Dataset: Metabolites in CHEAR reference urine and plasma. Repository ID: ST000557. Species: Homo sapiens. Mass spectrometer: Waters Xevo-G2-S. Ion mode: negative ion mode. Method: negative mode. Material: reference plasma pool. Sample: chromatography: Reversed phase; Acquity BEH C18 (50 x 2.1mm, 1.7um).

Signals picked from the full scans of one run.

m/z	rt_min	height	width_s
893.049	0.71	1.6e4	6
443.010	0.71	1.6e4	6
505.004	0.71	1.6e4	7
403.018	0.71	1.6e4	8
581.007	0.71	1.6e4	7
859.040	0.71	1.6e4	6
378.992	0.71	1.6e4	8
585.018	0.71	1.5e4	9
779.042	0.71	1.5e4	7
643.031	0.71	1.5e4	6
825.045	0.71	1.5e4	7
247.005	0.71	1.5e4	8
1003.047	0.71	1.5e4	6
929.040	0.71	1.5e4	9
951.049	0.71	1.5e4	6
625.020	0.71	1.5e4	5
843.042	0.71	1.5e4	5
398.941	0.72	4.4e4	4
423.009	0.72	3.5e4	6
333.002	0.72	2.7e4	8
407.001	0.72	2.6e4	6
489.005	0.72	2.4e4	5
451.006	0.72	2.3e4	7
437.002	0.72	2.3e4	5
563.009	0.72	2.3e4	6
727.031	0.72	2.3e4	6
521.011	0.72	2.2e4	3
633.020	0.72	2.2e4	6
264.994	0.72	2.1e4	7
485.007	0.72	2.0e4	9
529.011	0.72	2.0e4	6
611.023	0.72	1.9e4	6
435.001	0.72	1.9e4	10
707.031	0.72	1.8e4	6
641.027	0.72	1.8e4	6
316.989	0.72	1.8e4	6
503.001	0.72	1.8e4	7
597.023	0.72	1.7e4	9
386.997	0.72	1.7e4	6
999.054	0.72	1.7e4	9
392.995	0.72	1.7e4	7
571.008	0.72	1.7e4	6
500.999	0.72	1.6e4	7
268.986	0.72	1.6e4	6
314.991	0.72	1.6e4	9
619.025	0.72	1.6e4	7
424.993	0.72	1.6e4	6
203.003	0.74	1.0e5	4
246.908	0.74	8.3e4	3
204.986	0.74	5.7e4	3
218.992	0.74	5.1e4	4
309.001	0.74	3.8e4	7
250.996	0.74	3.3e4	4
358.999	0.74	3.0e4	7
366.998	0.74	2.9e4	5
326.994	0.74	2.8e4	4
215.001	0.74	2.6e4	3
292.990	0.74	2.5e4	5
274.997	0.74	2.5e4	4
217.019	0.74	2.4e4	3
254.990	0.74	2.3e4	9
318.988	0.74	2.2e4	7
262.996	0.74	2.1e4	6
300.992	0.74	2.0e4	8
352.992	0.74	2.0e4	8
302.993	0.74	2.0e4	3
266.992	0.74	1.9e4	6
325.002	0.74	1.9e4	5
354.989	0.74	1.9e4	4
280.987	0.74	1.8e4	9
533.006	0.74	1.7e4	4
469.006	0.74	1.7e4	8
432.999	0.74	1.7e4	6
523.001	0.74	1.6e4	9
441.009	0.74	1.6e4	6
243.971	0.76	6.4e4	3
165.021	0.76	5.5e4	3
199.009	0.76	4.5e4	4
230.994	0.76	4.1e4	4
242.991	0.76	3.8e4	5
276.995	0.76	3.6e4	7
213.024	0.76	2.7e4	3
192.991	0.76	2.4e4	4
180.992	0.76	2.2e4	4
225.000	0.76	2.1e4	6
155.953	0.76	2.1e4	3
294.986	0.76	1.7e4	4
376.989	0.76	1.6e4	9
226.997	0.78	2.4e4	7
194.991	0.78	1.8e4	4
244.989	0.78	1.7e4	4
187.009	0.79	1.2e6	7
172.993	0.79	2.1e5	8
135.972	0.79	2.4e4	8
178.881	1.00	1.5e4	7
178.881	1.39	2.2e4	22
373.007	1.64	2.0e4	12
341.003	1.65	2.4e4	8
489.001	1.67	1.6e4	13
323.013	1.69	1.6e4	8
339.011	1.69	1.6e4	10
308.998	1.70	2.9e4	35
391.000	1.70	2.5e4	23
250.995	1.70	2.4e4	26
274.994	1.70	2.2e4	27
342.992	1.70	2.1e4	11
294.991	1.70	1.9e4	7
465.008	1.70	1.9e4	10
473.003	1.70	1.9e4	11
262.994	1.70	1.8e4	21
296.998	1.70	1.6e4	10
479.004	1.70	1.6e4	14
515.009	1.70	1.6e4	11
679.014	1.70	1.5e4	34
711.024	1.70	1.5e4	10
218.989	1.72	3.3e4	12
356.997	1.72	2.7e4	11
276.993	1.72	2.7e4	34
226.995	1.72	2.6e4	15
326.991	1.72	2.4e4	14
336.994	1.72	2.4e4	11
358.996	1.72	2.2e4	36
292.989	1.72	2.2e4	12
304.989	1.72	2.1e4	18
418.995	1.72	2.1e4	8
230.988	1.72	2.0e4	32
302.988	1.72	2.0e4	14
397.000	1.72	2.0e4	17
291.007	1.72	2.0e4	31
382.995	1.72	1.9e4	5
491.002	1.72	1.7e4	11
257.004	1.72	1.6e4	8
200.998	1.72	1.6e4	11
344.988	1.72	1.5e4	10
386.991	1.72	1.5e4	20
242.988	1.74	2.8e4	20
324.994	1.74	2.6e4	16
307.000	1.74	2.4e4	26
268.987	1.74	2.4e4	20
338.990	1.74	2.2e4	25
286.996	1.74	2.1e4	12
403.002	1.74	2.0e4	17
280.986	1.74	1.9e4	29
224.996	1.74	1.8e4	14
374.987	1.74	1.8e4	11
192.990	1.74	1.7e4	30
501.006	1.74	1.7e4	8
228.991	1.74	1.7e4	12
244.984	1.74	1.6e4	14
509.014	1.74	1.6e4	8
272.999	1.74	1.6e4	13
551.006	1.74	1.5e4	13
346.991	1.74	1.5e4	13
368.992	1.75	2.7e4	14
374.993	1.75	2.5e4	21
373.001	1.75	2.5e4	7
381.002	1.75	2.4e4	8
435.001	1.75	2.2e4	9
180.990	1.75	2.2e4	11
196.985	1.75	2.2e4	8
284.996	1.75	2.0e4	17
371.002	1.75	1.9e4	6
386.997	1.75	1.9e4	9
439.003	1.75	1.8e4	12
499.002	1.75	1.8e4	18
350.988	1.75	1.8e4	16
240.990	1.75	1.7e4	22
224.999	1.75	1.6e4	15
208.984	1.75	1.6e4	8
378.988	1.75	1.5e4	17
264.992	1.77	2.7e4	27
194.989	1.77	2.6e4	9
282.995	1.77	2.5e4	11
348.998	1.77	2.5e4	8
254.987	1.77	2.2e4	9
130.993	1.77	2.0e4	8
392.994	1.77	1.9e4	9
312.995	1.77	1.9e4	9
385.000	1.77	1.8e4	24
247.001	1.77	1.7e4	18
627.017	1.77	1.6e4	16
521.010	1.77	1.5e4	11
187.007	1.79	6.2e5	7
172.992	1.79	1.6e5	8
135.971	1.79	4.4e4	6
322.997	1.79	2.6e4	12
300.992	1.79	2.1e4	15
451.004	1.79	2.1e4	11
401.008	1.79	1.8e4	8
314.989	1.79	1.8e4	26
434.997	1.79	1.7e4	18
428.994	1.79	1.6e4	19
487.008	1.79	1.5e4	10
245.049	1.80	7.7e4	5
178.881	1.80	6.9e4	12
180.878	1.80	3.8e4	12
157.901	1.80	2.4e4	6
399.007	1.80	1.9e4	13
449.006	1.80	1.9e4	10
298.994	1.80	1.6e4	7
